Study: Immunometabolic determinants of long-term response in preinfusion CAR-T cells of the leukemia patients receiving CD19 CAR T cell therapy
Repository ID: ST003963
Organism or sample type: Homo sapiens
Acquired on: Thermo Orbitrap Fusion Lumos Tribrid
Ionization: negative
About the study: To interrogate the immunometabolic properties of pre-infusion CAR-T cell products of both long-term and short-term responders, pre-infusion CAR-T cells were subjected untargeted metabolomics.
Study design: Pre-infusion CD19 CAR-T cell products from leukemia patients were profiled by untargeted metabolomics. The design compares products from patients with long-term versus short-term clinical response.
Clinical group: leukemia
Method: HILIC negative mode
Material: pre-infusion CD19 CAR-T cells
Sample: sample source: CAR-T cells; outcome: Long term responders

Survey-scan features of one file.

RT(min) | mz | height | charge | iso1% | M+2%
13.50 | 112.999 | 2.5e5 | - | - | -
13.55 | 116.934 | 3.0e4 | - | - | -
13.55 | 123.902 | 1.0e5 | - | - | -
13.55 | 112.990 | 8.8e4 | - | - | -
13.55 | 106.041 | 6.2e4 | - | - | -
13.56 | 115.040 | 2.1e5 | - | - | -
13.56 | 112.981 | 3.2e4 | - | - | -
13.58 | 202.027 | 3.3e4 | - | - | -
13.60 | 112.999 | 2.5e5 | - | - | -
13.60 | 202.049 | 6.6e4 | - | - | -
13.60 | 202.033 | 2.8e4 | - | - | -
13.66 | 178.293 | 3.4e4 | - | - | -
13.67 | 125.900 | 4.5e4 | - | - | -
13.70 | 202.048 | 5.1e4 | - | - | -
13.70 | 202.810 | 3.0e4 | - | - | -
13.71 | 201.686 | 5.5e4 | - | - | -
13.72 | 155.009 | 2.7e4 | - | - | -
13.77 | 202.057 | 1.2e5 | - | - | -
13.79 | 202.048 | 4.6e4 | - | - | -
13.80 | 202.473 | 5.8e4 | - | - | -
13.85 | 125.900 | 3.7e4 | - | - | -
13.86 | 202.109 | 3.1e4 | - | - | -
13.86 | 125.061 | 2.7e4 | - | - | -
13.87 | 112.981 | 3.3e4 | - | - | -
13.91 | 202.048 | 6.0e4 | - | - | -
13.91 | 202.113 | 3.4e4 | - | - | -
13.91 | 116.934 | 2.9e4 | - | - | -
13.91 | 270.216 | 2.6e4 | - | - | -
13.91 | 155.009 | 2.6e4 | - | - | -
13.93 | 202.027 | 3.9e4 | - | - | -
13.94 | 112.989 | 9.4e4 | - | - | -
13.96 | 116.934 | 3.0e4 | - | - | -
13.98 | 202.055 | 1.0e5 | - | - | -
13.98 | 106.041 | 3.2e4 | - | - | -
13.98 | 329.922 | 2.9e4 | - | - | -
14.01 | 116.934 | 3.0e4 | - | - | -
14.02 | 132.868 | 5.9e4 | - | - | -
14.02 | 202.058 | 1.5e5 | - | - | -
14.02 | 202.044 | 4.0e4 | - | - | -
14.02 | 278.997 | 3.0e4 | - | - | -
